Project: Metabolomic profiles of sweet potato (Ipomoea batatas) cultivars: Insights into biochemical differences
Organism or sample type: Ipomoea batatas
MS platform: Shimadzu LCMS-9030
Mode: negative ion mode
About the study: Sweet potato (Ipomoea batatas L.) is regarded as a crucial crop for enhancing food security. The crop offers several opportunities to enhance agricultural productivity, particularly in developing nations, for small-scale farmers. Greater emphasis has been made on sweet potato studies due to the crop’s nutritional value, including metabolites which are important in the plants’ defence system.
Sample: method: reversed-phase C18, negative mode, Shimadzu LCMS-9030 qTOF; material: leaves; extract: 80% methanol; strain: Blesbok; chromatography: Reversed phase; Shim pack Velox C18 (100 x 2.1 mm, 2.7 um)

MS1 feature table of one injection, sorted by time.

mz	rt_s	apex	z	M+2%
679.371	263	8.0e2	-	-
761.296	263	3.1e3	1	-
515.247	263	1.4e3	-	-
673.443	263	1.1e3	-	-
773.327	263	8.0e2	-	-
737.283	263	1.5e3	-	-
457.205	263	1.4e3	-	-
717.279	263	1.1e3	-	-
454.228	263	1.0e3	-	-
477.181	263	1.0e3	-	-
511.245	263	2.6e3	-	-
725.240	263	2.2e3	-	-
572.254	263	1.1e3	-	-
703.299	263	9.4e2	-	-
577.234	263	8.5e2	-	-
437.227	263	1.1e3	-	-
507.245	263	8.7e2	-	-
455.228	264	2.5e3	-	-
663.303	264	3.4e3	-	-
719.293	264	1.1e3	-	-
745.219	264	1.0e3	-	-
458.187	264	1.0e3	-	-
683.274	264	9.7e2	-	-
434.344	264	2.2e3	-	-
687.267	264	1.2e3	-	-
337.133	264	2.2e3	-	-
664.307	264	1.6e3	-	-
515.256	264	1.4e3	-	-
512.248	264	1.3e3	-	-
541.266	265	1.5e3	-	-
580.287	265	1.5e3	-	-
727.264	265	1.4e3	-	-
553.228	265	1.9e3	1	-
370.171	265	1.5e3	-	-
499.219	265	1.2e3	-	-
447.257	265	9.3e2	-	-
713.283	265	1.1e3	-	-
585.199	265	1.0e3	-	-
383.118	265	1.6e3	-	-
622.297	265	1.4e3	-	-
517.266	265	9.4e2	-	-
757.275	266	1.8e3	-	-
559.256	266	8.1e2	-	-
649.308	266	1.5e3	1	-
651.323	266	1.5e3	1	-
407.139	266	1.4e3	-	-
632.212	266	1.1e3	-	-
387.203	266	1.1e3	-	-
495.261	266	9.8e2	-	-
675.270	266	2.0e3	-	-
717.290	266	1.0e3	-	-
750.277	266	2.0e3	-	-
293.107	266	1.4e3	-	-
574.325	266	1.2e3	-	-
631.208	267	2.6e3	-	-
789.301	267	1.1e3	-	-
677.280	267	1.0e3	-	-
689.280	267	9.2e2	-	-
699.354	267	8.6e2	-	-
401.088	267	1.5e3	-	-
476.223	267	1.2e3	-	-
583.219	267	1.1e3	-	-
515.284	267	1.0e3	-	-
557.171	268	1.8e3	1	-
645.286	268	1.1e3	-	-
888.424	268	8.3e2	-	-
686.293	268	2.5e3	-	-
537.200	268	2.3e3	1	-
751.273	268	2.1e3	-	-
437.150	268	1.8e3	-	-
560.284	268	1.4e3	-	-
467.220	268	1.4e3	-	-
458.126	268	9.6e2	-	-
673.254	268	8.7e2	-	-
649.280	268	1.2e3	-	-
871.456	268	1.9e3	1	-
225.150	268	1.4e3	-	-
581.226	269	1.6e3	1	-
494.304	269	1.4e3	-	-
679.255	269	1.1e3	-	-
707.270	269	1.4e3	-	-
524.220	269	1.1e3	2	-
887.421	269	1.7e3	-	-
383.139	269	1.3e3	-	-
749.346	269	9.1e2	-	-
931.442	269	8.3e2	-	-
803.316	269	3.0e3	1	28
357.062	269	2.0e3	-	-
687.298	269	8.8e2	-	-
497.185	269	1.0e3	-	-
714.366	270	2.4e3	-	-
581.290	270	8.1e2	-	-
645.222	270	8.0e2	-	-
623.236	270	1.4e3	-	-
357.192	270	1.4e3	-	-
825.354	270	1.3e3	-	-
444.232	270	8.6e2	-	-
464.177	270	8.4e2	-	-
537.235	270	1.7e3	1	-
459.139	270	1.0e3	-	-
536.372	270	7.8e2	-	-
499.160	270	1.8e3	-	-
593.225	270	1.2e3	-	-
546.232	270	1.0e3	2	-
401.183	270	9.0e2	-	-
667.329	270	8.8e2	-	-
537.159	270	1.1e3	-	-
803.374	271	1.5e3	1	-
675.268	271	1.1e3	-	-
623.332	271	8.0e2	-	-
715.370	271	7.8e2	-	-
443.229	271	2.8e3	-	-
491.287	271	1.5e3	-	-
391.196	271	1.3e3	-	-
509.239	271	1.1e3	-	-
425.180	271	2.1e3	-	-
631.336	271	1.6e3	1	-
641.265	271	8.9e2	-	-
506.158	271	8.3e2	-	-
469.170	271	2.5e3	-	-
621.256	271	7.9e2	-	-
449.276	272	1.8e3	-	-
379.198	272	1.3e3	-	-
209.095	272	1.9e3	-	-
515.249	272	1.1e3	-	-
677.282	272	1.1e3	-	-
363.194	272	1.0e3	-	-
317.106	272	9.3e2	-	-
227.129	272	2.4e3	-	-
565.259	272	1.0e3	-	-
448.235	272	8.7e2	-	-
193.087	273	2.3e3	-	-
659.236	273	8.6e2	-	-
395.205	273	1.7e3	-	-
436.176	273	1.1e3	-	-
581.280	273	1.3e3	-	-
251.093	273	7.9e2	-	-
507.225	274	8.8e2	-	-
757.388	274	2.8e3	1	-
521.233	274	8.3e2	-	-
664.271	274	9.0e2	-	-
589.324	274	1.7e3	-	-
580.288	275	1.1e3	-	-
601.271	275	1.1e3	-	-
605.297	275	1.1e3	-	-
515.252	275	1.0e3	-	-
741.243	275	7.9e2	-	-
661.251	275	1.8e3	-	-
241.049	275	1.4e3	-	-
641.265	275	1.2e3	-	-
591.301	275	1.0e3	-	-
671.402	275	8.9e2	-	-
589.360	275	8.0e2	-	-
635.366	276	1.3e3	-	-
416.208	276	2.4e3	1	-
561.199	276	1.4e3	-	-
753.357	276	1.4e3	-	-
669.388	276	9.3e2	-	-
482.237	276	8.5e2	-	-
491.194	276	1.0e3	-	-
549.199	276	8.9e2	-	-
687.233	276	8.4e2	-	-
481.234	277	2.2e3	-	-
598.282	277	1.7e3	-	-
751.342	277	9.4e2	-	-
475.198	277	7.9e2	-	-
669.256	277	1.7e3	-	-
533.205	277	1.1e3	-	-
677.248	277	2.3e3	1	-
577.190	277	2.0e3	-	-
537.284	278	1.0e3	-	-
349.125	278	1.4e3	-	-
890.426	278	9.5e2	-	-
705.243	278	9.4e2	1	-
720.265	278	2.0e3	1	-
770.259	278	1.7e3	-	-
888.417	278	1.6e3	-	-
715.368	278	1.5e3	-	-
659.233	278	8.1e2	-	-
889.425	279	1.7e3	-	-
712.238	279	8.9e2	-	-
693.350	279	1.1e3	-	-
428.176	279	1.0e3	-	-
431.228	279	9.0e2	-	-
743.328	279	8.4e2	-	-
539.279	279	1.4e3	-	-
183.139	279	1.3e3	-	-
710.238	279	1.3e3	-	-
771.262	279	1.2e3	1	-
620.299	279	2.3e3	-	-
195.139	279	1.2e3	-	-
781.349	279	9.2e2	-	-
576.263	280	9.2e2	-	-
719.260	280	1.2e3	-	-
567.304	280	9.1e2	-	-
887.413	280	8.6e2	-	-
563.351	280	2.1e3	-	-
673.253	280	9.8e2	-	-
605.288	280	1.0e3	-	-
550.239	281	1.8e3	1	-
